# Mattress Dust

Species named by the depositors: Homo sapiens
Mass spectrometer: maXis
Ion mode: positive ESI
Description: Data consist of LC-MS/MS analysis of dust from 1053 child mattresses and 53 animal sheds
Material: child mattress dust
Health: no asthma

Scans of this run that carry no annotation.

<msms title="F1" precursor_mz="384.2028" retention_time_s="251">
<m_z>384.7021 384.2024</m_z>
<abundance>29 100</abundance>
</msms>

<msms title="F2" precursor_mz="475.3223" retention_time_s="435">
<m_z>475.3233 432.1345 405.1642 218.0607</m_z>
<abundance>100 5 4 5</abundance>
</msms>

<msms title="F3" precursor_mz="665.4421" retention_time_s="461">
<m_z>665.4437</m_z>
<abundance>100</abundance>
</msms>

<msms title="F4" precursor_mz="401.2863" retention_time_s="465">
<m_z>401.2863 399.1753 298.2992 297.2966 296.2938 281.2464 239.2326 95.0866</m_z>
<abundance>86 13 8 32 100 15 4 5</abundance>
</msms>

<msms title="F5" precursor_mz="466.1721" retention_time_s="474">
<m_z>442.2056 437.1835 420.1789 419.1732 401.1666 386.2961 385.2914 384.1683 383.1520 365.1437</m_z>
<abundance>5 6 8 15 9 24 100 6 6 8</abundance>
</msms>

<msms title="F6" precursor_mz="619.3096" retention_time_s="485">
<m_z>619.3098 539.3549 500.3686 499.3586</m_z>
<abundance>100 4 7 9</abundance>
</msms>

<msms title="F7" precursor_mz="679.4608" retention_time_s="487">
<m_z>679.4600 679.3085</m_z>
<abundance>100 3</abundance>
</msms>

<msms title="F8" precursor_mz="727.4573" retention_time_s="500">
<m_z>727.4580 133.0871</m_z>
<abundance>100 3</abundance>
</msms>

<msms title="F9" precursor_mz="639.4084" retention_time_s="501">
<m_z>639.4081 553.2977</m_z>
<abundance>100 2</abundance>
</msms>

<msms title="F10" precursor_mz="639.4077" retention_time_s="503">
<m_z>639.4077</m_z>
<abundance>100</abundance>
</msms>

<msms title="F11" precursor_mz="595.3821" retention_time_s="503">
<m_z>595.3812 509.2793</m_z>
<abundance>100 3</abundance>
</msms>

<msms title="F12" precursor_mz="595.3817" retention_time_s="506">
<m_z>595.3799 331.1745</m_z>
<abundance>100 2</abundance>
</msms>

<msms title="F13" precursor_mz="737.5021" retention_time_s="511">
<m_z>737.5011</m_z>
<abundance>100</abundance>
</msms>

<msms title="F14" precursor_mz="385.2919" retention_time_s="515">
<m_z>385.2914 326.3303 325.3285 324.3235 310.3109 298.2763 297.2792 282.2758</m_z>
<abundance>100 3 12 53 3 4 21 4</abundance>
</msms>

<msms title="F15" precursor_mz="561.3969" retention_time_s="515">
<m_z>561.3969 283.2575</m_z>
<abundance>100 1</abundance>
</msms>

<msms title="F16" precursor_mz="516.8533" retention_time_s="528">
<m_z>420.2212 377.2130 333.1852 331.1762 199.0989 188.1050 177.1111 166.0847 144.0785 133.0850</m_z>
<abundance>31 36 54 27 34 31 76 48 54 100</abundance>
</msms>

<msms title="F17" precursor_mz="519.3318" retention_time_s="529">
<m_z>519.3308 517.3661 516.3191 439.2060 333.1884 162.9899 144.0759 133.0840</m_z>
<abundance>100 44 5 5 6 8 7 9</abundance>
</msms>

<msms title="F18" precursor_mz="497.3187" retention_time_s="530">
<m_z>497.3182 494.3061 481.2549 419.2282 377.2117 289.1703 177.1113 166.0876 144.0749 133.0819</m_z>
<abundance>100 8 4 4 5 4 6 9 6 8</abundance>
</msms>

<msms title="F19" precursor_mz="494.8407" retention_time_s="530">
<m_z>437.2324 378.2138 377.2182 333.1849 289.1599 188.1003 177.1102 144.0749 133.0841 102.0652</m_z>
<abundance>28 26 58 100 33 27 97 44 98 55</abundance>
</msms>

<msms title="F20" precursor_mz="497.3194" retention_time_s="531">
<m_z>497.3178 494.8138 494.3006 427.2192 377.2215 333.1835 177.1077 166.0900 144.0755 133.0861</m_z>
<abundance>100 9 6 5 7 7 14 4 6 6</abundance>
</msms>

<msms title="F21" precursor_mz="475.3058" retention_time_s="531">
<m_z>475.3055 473.3430 472.7954 472.2938 377.2144 375.2064 333.1847 277.0955 177.1107 166.0878</m_z>
<abundance>100 43 8 5 6 5 5 6 7 4</abundance>
</msms>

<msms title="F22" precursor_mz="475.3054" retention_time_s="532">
<m_z>475.3066 473.3428 472.8008 472.2925 333.1852 311.2942 221.1380 177.1085 144.0752 133.0865</m_z>
<abundance>100 46 9 11 10 7 15 7 10 13</abundance>
</msms>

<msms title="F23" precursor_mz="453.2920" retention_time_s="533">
<m_z>453.2907 450.7875 377.2205 333.1767 177.1099 144.0761 133.0848</m_z>
<abundance>100 7 12 8 10 12 12</abundance>
</msms>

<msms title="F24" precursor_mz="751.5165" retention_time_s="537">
<m_z>751.5159 749.4731</m_z>
<abundance>100 2</abundance>
</msms>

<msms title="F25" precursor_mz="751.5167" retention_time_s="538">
<m_z>751.5163 749.4924 749.4541 133.0852</m_z>
<abundance>100 1 1 1</abundance>
</msms>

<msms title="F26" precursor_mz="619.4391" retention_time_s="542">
<m_z>619.4396</m_z>
<abundance>100</abundance>
</msms>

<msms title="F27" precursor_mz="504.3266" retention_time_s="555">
<m_z>504.3269 502.3760 501.8169 501.3753 177.1093 144.0752 133.0842</m_z>
<abundance>100 11 5 7 8 11 6</abundance>
</msms>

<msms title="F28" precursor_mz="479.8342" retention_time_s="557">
<m_z>377.2047 333.1871 289.1618 221.1341 178.1132 177.1115 144.0751 133.0844</m_z>
<abundance>30 54 29 28 35 90 67 100</abundance>
</msms>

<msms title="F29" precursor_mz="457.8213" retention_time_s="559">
<m_z>177.1096 144.0728 133.0883</m_z>
<abundance>51 100 50</abundance>
</msms>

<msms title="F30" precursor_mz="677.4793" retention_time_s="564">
<m_z>677.4792 675.4345</m_z>
<abundance>100 2</abundance>
</msms>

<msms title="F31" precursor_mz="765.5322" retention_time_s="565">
<m_z>765.5297</m_z>
<abundance>100</abundance>
</msms>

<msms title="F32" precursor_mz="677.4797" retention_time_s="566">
<m_z>677.4808 676.4622</m_z>
<abundance>100 2</abundance>
</msms>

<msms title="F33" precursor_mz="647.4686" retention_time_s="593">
<m_z>647.4703</m_z>
<abundance>100</abundance>
</msms>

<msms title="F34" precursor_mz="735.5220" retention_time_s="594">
<m_z>735.5221</m_z>
<abundance>100</abundance>
</msms>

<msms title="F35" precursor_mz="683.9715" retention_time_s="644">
<m_z>377.2123 333.1926 188.1004 178.1130 177.1116 166.0889 144.0763 133.0832</m_z>
<abundance>19 26 21 32 37 20 45 100</abundance>
</msms>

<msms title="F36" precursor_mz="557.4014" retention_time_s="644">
<m_z>557.4009 555.4191</m_z>
<abundance>100 5</abundance>
</msms>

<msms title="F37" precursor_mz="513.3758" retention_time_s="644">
<m_z>513.3757 511.3954</m_z>
<abundance>100 5</abundance>
</msms>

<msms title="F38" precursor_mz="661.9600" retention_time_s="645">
<m_z>659.4739 421.2494 377.2132 333.1891 177.1076 166.0893 146.0895 133.0863</m_z>
<abundance>35 48 65 39 83 52 34 100</abundance>
</msms>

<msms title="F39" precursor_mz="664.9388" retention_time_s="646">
<m_z>664.9388 657.3563 333.1825 188.1030</m_z>
<abundance>100 6 4 5</abundance>
</msms>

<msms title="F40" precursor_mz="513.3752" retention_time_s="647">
<m_z>513.3757 511.3962</m_z>
<abundance>100 8</abundance>
</msms>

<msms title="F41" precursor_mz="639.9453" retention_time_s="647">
<m_z>377.2230 333.1923 221.1356 199.0925 188.1011 177.1098 166.0880 144.0751 133.0841</m_z>
<abundance>52 63 54 38 44 100 72 45 98</abundance>
</msms>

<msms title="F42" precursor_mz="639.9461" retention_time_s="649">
<m_z>221.1351 188.1020 177.1105 166.0888 144.0751 133.0860</m_z>
<abundance>20 29 100 65 80 61</abundance>
</msms>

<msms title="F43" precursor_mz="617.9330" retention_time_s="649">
<m_z>615.4400 377.2104 333.1915 210.1132 177.1104 166.0916 144.0761 133.0855</m_z>
<abundance>100 12 17 13 15 11 14 51</abundance>
</msms>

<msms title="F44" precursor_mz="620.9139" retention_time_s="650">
<m_z>620.9129 421.2401 177.1098 166.0920 144.0744 133.0843</m_z>
<abundance>100 5 7 9 15 17</abundance>
</msms>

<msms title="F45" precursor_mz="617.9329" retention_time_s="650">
<m_z>615.4395 613.3348 377.2145 287.1478 221.1381 188.0967 177.1124 166.0910 144.0761 133.0847</m_z>
<abundance>85 50 49 31 34 43 95 37 81 100</abundance>
</msms>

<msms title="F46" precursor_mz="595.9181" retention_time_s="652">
<m_z>569.3065 421.2381 377.2113 333.1841 188.1026 177.1103 144.0759 133.0853</m_z>
<abundance>33 39 65 70 56 64 86 100</abundance>
</msms>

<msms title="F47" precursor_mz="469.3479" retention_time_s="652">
<m_z>469.3480 188.1306</m_z>
<abundance>100 4</abundance>
</msms>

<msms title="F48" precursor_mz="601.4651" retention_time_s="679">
<m_z>601.4648</m_z>
<abundance>100</abundance>
</msms>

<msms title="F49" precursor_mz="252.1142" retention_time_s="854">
<m_z>252.1140 177.1452 176.1421 160.1100 159.1020 158.0942 146.0938 144.0803 134.0950 133.0871</m_z>
<abundance>82 14 100 16 13 17 26 8 23 9</abundance>
</msms>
